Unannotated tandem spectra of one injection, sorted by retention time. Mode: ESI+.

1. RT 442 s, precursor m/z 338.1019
(338.106) 100
(135.118) 43
(324.268) 39
(155.110) 38
(186.105) 36
(282.848) 34
(187.001) 32
(168.105) 29
(335.087) 29

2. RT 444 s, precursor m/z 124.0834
(124.089) 100
(123.094) 23
(123.960) 6

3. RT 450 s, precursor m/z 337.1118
(331.213) 100
(313.207) 36
(109.060) 29
(335.225) 25
(179.922) 22
(180.916) 22
(191.143) 20
(205.137) 20
(208.851) 20
(274.947) 19
(317.186) 19
(335.143) 19
(319.168) 17
(214.864) 14
(332.401) 14

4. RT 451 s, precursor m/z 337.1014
(337.105) 100
(213.938) 8
(322.311) 7
(172.120) 6
(335.241) 5
(319.233) 5
(184.067) 3
(331.208) 3

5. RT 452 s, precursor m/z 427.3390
(427.338) 100
(166.080) 16
(425.246) 15
(120.082) 13
(187.983) 12
(178.064) 9
(325.251) 9
(183.036) 9
(338.661) 9
(381.268) 9
(338.167) 8
(411.414) 8
(185.149) 8
(257.126) 8
(425.310) 8
(355.304) 7
(409.348) 7
(184.067) 7

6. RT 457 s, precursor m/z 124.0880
(124.089) 100
(115.963) 12
(116.970) 6

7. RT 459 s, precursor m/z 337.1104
(329.795) 100
(80.950) 82
(158.027) 82
(277.147) 82
(135.122) 79
(85.032) 76
(335.221) 73
(123.074) 68
(278.987) 59
(335.250) 59
(149.133) 50
(319.297) 50

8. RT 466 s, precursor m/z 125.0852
(125.087) 100
(116.970) 16
(115.963) 12

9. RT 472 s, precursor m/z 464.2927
(126.025) 100
(201.168) 96
(215.179) 86
(200.948) 71
(109.100) 68
(243.144) 64
(339.268) 63
(244.217) 61
(445.316) 57
(243.204) 54
(416.704) 52
(145.098) 50
(149.137) 48
(220.030) 48
(405.279) 48
(295.312) 46
(339.239) 46
(154.057) 45

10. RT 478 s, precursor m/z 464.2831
(464.280) 100
(201.163) 26
(215.180) 19
(294.312) 19
(183.039) 18
(462.274) 15
(177.126) 13
(161.131) 12
(339.238) 9
(126.022) 9
(444.822) 9
(93.070) 8
(263.917) 8
(255.187) 8
(216.177) 7
(222.079) 7
(455.310) 7
(262.104) 7

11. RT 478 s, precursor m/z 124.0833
(104.182) 100
(84.060) 61

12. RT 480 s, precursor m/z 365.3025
(365.304) 100
(184.077) 22
(217.195) 12
(270.305) 10
(363.340) 10
(226.951) 9
(242.989) 8
(243.095) 8
(266.271) 8
(185.080) 8
(252.862) 8
(264.268) 6
(357.303) 6
(155.084) 6
(81.070) 5
(185.129) 5
(273.014) 5
(321.145) 5

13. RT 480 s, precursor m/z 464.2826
(464.285) 100
(202.167) 17
(294.321) 14
(201.163) 12
(352.813) 9
(215.172) 9
(227.163) 9
(425.239) 9
(139.107) 8
(234.082) 8
(236.096) 8
(297.122) 7
(95.085) 7
(203.181) 7
(302.148) 7
(121.091) 6
(171.109) 6
(208.045) 6

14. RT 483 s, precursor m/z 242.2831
(242.282) 100
(107.969) 11

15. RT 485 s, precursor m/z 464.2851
(464.282) 100
(201.161) 28
(126.016) 25
(183.042) 20
(202.167) 17
(248.095) 11
(462.345) 11
(217.197) 9
(299.127) 8
(215.175) 8
(245.193) 8
(208.062) 8
(267.272) 8
(425.307) 8
(187.138) 7
(314.136) 7
(312.328) 7
(339.267) 7

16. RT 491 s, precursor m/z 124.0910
(124.088) 100
(83.064) 6
(116.970) 4
(102.958) 3

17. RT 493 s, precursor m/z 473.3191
(473.319) 100
(361.193) 95
(305.131) 35
(417.254) 32
(249.064) 21
(362.193) 19
(200.948) 8
(471.372) 8
(250.066) 8
(418.255) 8
(213.918) 8
(361.152) 8
(471.306) 8
(136.121) 7
(363.199) 6
(398.959) 6
(80.934) 5
(110.105) 5

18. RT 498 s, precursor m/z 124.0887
(124.088) 100
(108.047) 2
(83.063) 2
(84.060) 2
(116.971) 1
(115.963) 1
(107.064) 1
(118.969) 1

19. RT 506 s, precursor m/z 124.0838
(124.087) 100
(84.059) 2
(83.065) 2

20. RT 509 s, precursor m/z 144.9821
(121.966) 100
(144.981) 53
(123.965) 18
(131.962) 15
(116.970) 3
(103.054) 3

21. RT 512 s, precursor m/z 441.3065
(184.886) 100
(162.903) 65
(324.812) 55
(107.090) 51
(176.987) 47
(304.308) 46
(260.800) 45
(397.936) 45
(347.259) 43
(354.163) 39
(398.218) 39
(137.098) 38
(85.032) 36
(273.945) 35
(439.195) 35
(162.089) 30
(439.254) 30
(98.987) 28

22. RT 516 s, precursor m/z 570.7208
(570.718) 100
(568.574) 38
(300.287) 14
(434.731) 13
(384.323) 12
(312.328) 12
(402.721) 12
(281.039) 12
(484.808) 12
(568.492) 12
(568.521) 10
(282.283) 9
(184.888) 8
(267.220) 8
(561.638) 8
(339.292) 8
(90.054) 7
(284.288) 7

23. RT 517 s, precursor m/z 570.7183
(570.721) 100
(568.567) 32
(312.331) 15
(282.285) 12
(382.051) 12
(548.146) 11
(568.442) 11
(161.022) 11
(242.165) 10
(302.832) 10
(155.108) 10
(300.281) 10
(120.971) 9
(121.070) 9
(204.926) 9
(200.949) 8
(243.208) 8
(355.994) 8

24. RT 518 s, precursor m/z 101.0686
(101.072) 100
(98.008) 14
(74.944) 8
(88.005) 8

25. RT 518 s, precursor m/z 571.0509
(571.052) 100
(568.570) 43
(184.888) 17
(300.293) 16
(270.272) 15
(283.278) 12
(121.065) 11
(164.007) 11
(217.928) 11
(333.094) 11
(568.422) 10
(148.101) 10
(244.976) 10
(264.264) 10
(301.293) 10
(318.275) 10
(459.194) 10
(85.104) 9

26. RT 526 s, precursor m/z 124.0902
(124.087) 100
(83.061) 4
(84.046) 3
(108.059) 2
(116.964) 1

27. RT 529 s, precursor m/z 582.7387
(564.569) 100
(117.091) 61
(354.365) 43
(284.292) 41
(565.583) 37
(228.231) 36
(282.280) 34
(263.254) 33
(299.140) 30
(225.076) 30
(285.296) 30
(101.093) 28
(218.156) 27
(264.265) 27
(144.078) 24
(254.283) 24
(81.030) 23
(446.080) 23

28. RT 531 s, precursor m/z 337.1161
(174.005) 100
(183.995) 100
(208.918) 93
(277.153) 93
(296.136) 90
(335.220) 90
(109.036) 80
(319.226) 73
(335.179) 73
(321.303) 70
(178.071) 67
(281.219) 67
(189.090) 63
(260.105) 63
(279.129) 57
(145.013) 53

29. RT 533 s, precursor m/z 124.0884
(124.087) 100
(83.062) 5
(121.967) 1

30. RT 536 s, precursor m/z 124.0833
(124.087) 100
(83.067) 1
(115.960) 1

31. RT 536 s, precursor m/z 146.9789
(123.964) 100
(146.982) 35
(121.966) 7
(133.962) 7
(124.967) 6
(105.950) 3

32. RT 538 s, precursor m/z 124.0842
(124.087) 100
(83.064) 4
(84.049) 3
(116.971) 1
(115.961) 1

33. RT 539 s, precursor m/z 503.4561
(503.454) 100
(205.201) 12
(456.840) 10
(126.094) 8
(95.085) 8
(298.959) 8
(282.757) 7
(336.338) 7
(395.381) 7
(265.211) 6
(399.230) 6
(286.818) 6
(501.377) 6
(455.981) 5
(474.270) 5
(501.424) 5

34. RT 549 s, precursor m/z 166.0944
(166.098) 100
(124.087) 38
(148.086) 12
(120.074) 9
(124.108) 8
(123.099) 7
(125.095) 7
(124.063) 6
(84.047) 5
(147.088) 5
(125.068) 5

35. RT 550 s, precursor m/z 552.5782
(550.630) 100
(268.299) 12
(216.924) 6
(550.552) 5
(285.299) 5
(171.115) 5
(185.137) 4
(298.345) 4
(194.101) 4
(549.515) 4
(496.828) 4
(243.215) 3
(428.299) 3
(174.147) 3
(312.326) 3
(157.103) 3
(263.703) 3
(173.134) 3

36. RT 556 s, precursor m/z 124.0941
(83.059) 100

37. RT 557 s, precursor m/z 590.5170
(587.496) 100
(587.546) 75
(588.506) 62
(588.553) 36
(264.276) 18
(149.132) 9
(293.284) 9
(576.569) 9
(588.410) 8
(81.072) 7
(528.943) 7
(311.304) 7
(143.117) 7
(587.387) 7
(310.268) 7
(305.246) 6
(302.824) 6
(586.098) 6

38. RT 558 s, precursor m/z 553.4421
(550.627) 100
(551.631) 74
(268.298) 33
(284.296) 18
(550.567) 9
(158.107) 9
(298.348) 8
(133.103) 8
(534.550) 8
(203.181) 7
(123.113) 7
(333.246) 7
(311.297) 6
(197.132) 6
(240.268) 6
(269.298) 5
(360.280) 5
(544.599) 5

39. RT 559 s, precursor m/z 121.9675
(121.965) 100
(122.095) 25
(121.102) 25
(122.079) 19

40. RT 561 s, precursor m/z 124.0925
(116.979) 100

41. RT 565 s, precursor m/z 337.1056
(337.102) 100
(259.897) 7
(97.103) 4
(181.079) 4
(156.177) 3
(173.137) 3
(335.135) 3
(265.250) 3
(296.142) 3
(335.210) 3

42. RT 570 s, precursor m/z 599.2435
(232.906) 100
(162.910) 65
(184.889) 44
(597.523) 35
(531.270) 29
(599.238) 22
(532.267) 22
(81.028) 20
(198.999) 20
(596.523) 20
(312.305) 19
(87.046) 18
(547.205) 18
(597.297) 16
(308.261) 15
(388.228) 15
(579.057) 15
(581.415) 15

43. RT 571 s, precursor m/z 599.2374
(162.905) 100
(146.913) 95
(158.964) 59
(465.247) 56
(596.524) 54
(178.905) 46
(312.362) 44
(245.156) 41
(597.404) 36
(339.286) 35
(553.453) 35
(342.280) 33
(151.145) 31
(277.242) 30
(549.215) 30
(597.597) 30
(198.965) 27
(311.298) 27

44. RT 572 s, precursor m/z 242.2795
(242.282) 100
(130.070) 10
(133.972) 9
(159.077) 7
(198.086) 7
(118.058) 7
(85.102) 6
(149.080) 6
(145.955) 5
(175.949) 5
(151.958) 4

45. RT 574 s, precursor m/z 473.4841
(473.484) 100
(277.260) 11
(471.329) 9
(263.230) 5
(278.263) 5
(247.117) 4
(289.259) 4
(313.267) 4
(143.056) 4
(332.313) 3
(291.267) 3
(120.987) 3
(321.233) 3
(453.318) 3
(319.316) 3
(200.948) 2
(470.390) 2
(290.979) 2

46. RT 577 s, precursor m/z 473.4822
(473.485) 100
(471.330) 19
(319.307) 10
(262.236) 9
(458.452) 9
(277.257) 8
(276.098) 6
(200.954) 6
(303.273) 6
(170.966) 4
(158.022) 4
(345.329) 4
(459.467) 4
(161.115) 4
(132.989) 3
(331.304) 3
(290.272) 3
(289.271) 3

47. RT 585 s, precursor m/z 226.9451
(90.979) 100
(158.964) 56
(161.968) 19
(184.980) 8
(119.976) 6
(180.994) 5
(209.114) 5
(159.977) 4
(117.967) 4
(138.127) 4
(179.976) 4
(161.948) 4
(117.984) 3

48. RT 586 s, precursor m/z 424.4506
(424.453) 100
(422.228) 10
(218.914) 9
(172.167) 8
(294.095) 7
(366.180) 7
(192.139) 6
(205.086) 6
(257.266) 6
(364.201) 6
(405.231) 5
(88.077) 5
(256.272) 5
(384.967) 5
(408.121) 5

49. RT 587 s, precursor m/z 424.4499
(424.453) 100
(90.980) 35
(200.202) 16
(305.178) 15
(422.248) 15
(286.992) 12
(136.117) 9
(239.138) 8
(133.975) 8
(218.074) 7
(89.060) 6
(201.207) 6
(285.294) 6
(422.192) 6
(275.005) 6
(247.066) 6
(172.172) 6
(180.986) 6

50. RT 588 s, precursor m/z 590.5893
(587.544) 100
(588.554) 38
(250.249) 10
(258.886) 10
(264.263) 10
(588.389) 9
(587.643) 8
(90.976) 7
(573.559) 7
(268.261) 7
(217.103) 6
(352.901) 6
(588.882) 6
(175.143) 6
(305.240) 5
(524.801) 5
(562.027) 5
(147.118) 5

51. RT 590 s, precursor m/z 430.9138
(226.951) 100
(90.979) 58
(158.962) 31
(429.332) 17
(165.085) 13
(429.288) 13
(132.001) 11
(428.969) 10
(382.258) 10
(85.103) 9
(178.091) 9
(263.089) 8
(277.112) 8
(226.921) 8
(427.362) 8
(292.916) 8
(255.139) 7
(275.206) 7

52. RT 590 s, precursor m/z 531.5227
(531.523) 100
(513.512) 33
(514.511) 23
(226.951) 13
(158.963) 8
(335.304) 6
(90.982) 5
(336.308) 4
(349.318) 4
(362.919) 4
(465.241) 4
(317.292) 4
(497.417) 4
(474.265) 3
(361.319) 3
(459.236) 3
(177.167) 3
(177.140) 3

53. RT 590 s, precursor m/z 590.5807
(587.544) 100
(588.552) 44
(236.233) 39
(590.578) 28
(588.514) 25
(264.271) 22
(237.241) 14
(252.262) 13
(572.576) 12
(588.921) 11
(250.258) 10
(289.068) 10
(254.249) 9
(327.322) 9
(481.258) 9
(566.374) 9
(225.232) 9
(587.442) 8

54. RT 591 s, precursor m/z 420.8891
(146.983) 100
(216.920) 77
(158.961) 60
(80.951) 57
(295.305) 57
(266.142) 46
(252.958) 42
(353.006) 42
(221.162) 37
(419.188) 37
(303.158) 35
(418.249) 34
(218.922) 32
(419.021) 32
(216.877) 31
(90.979) 28
(184.886) 28
(224.143) 28

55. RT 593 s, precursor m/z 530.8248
(226.949) 100
(513.517) 31
(158.963) 27
(90.978) 14
(514.513) 11
(465.204) 9
(325.054) 7
(461.034) 7
(317.295) 6
(226.912) 5
(411.328) 5
(219.159) 4
(460.947) 4
(233.022) 4
(301.014) 4
(176.012) 4
(486.943) 4
(228.958) 4

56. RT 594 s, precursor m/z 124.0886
(124.087) 100
(83.068) 1
(122.077) 1
(121.965) 1

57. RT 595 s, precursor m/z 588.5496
(588.548) 100
(305.246) 30
(379.276) 26
(525.464) 24
(304.965) 23
(435.267) 23
(321.262) 22
(348.257) 22
(203.110) 21
(196.046) 20
(543.386) 20
(372.226) 19
(421.111) 19
(511.023) 19
(450.964) 18
(550.986) 18
(586.545) 18
(544.978) 17

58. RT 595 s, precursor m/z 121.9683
(121.965) 100
(93.061) 8
(84.085) 4

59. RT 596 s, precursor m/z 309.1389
(238.914) 100
(147.005) 82
(158.974) 76
(241.039) 58
(290.204) 58
(286.986) 55
(288.987) 52
(307.154) 52

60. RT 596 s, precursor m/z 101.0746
(101.072) 100
(87.795) 5

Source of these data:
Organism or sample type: Homo sapiens
MS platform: impact
Study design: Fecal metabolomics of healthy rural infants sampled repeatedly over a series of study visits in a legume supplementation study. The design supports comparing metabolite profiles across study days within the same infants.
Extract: ethanol-water (9:1)
Time: day 18
Clinical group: healthy
Material: feces
Method: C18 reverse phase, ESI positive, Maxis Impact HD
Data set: Malawi Legume Study
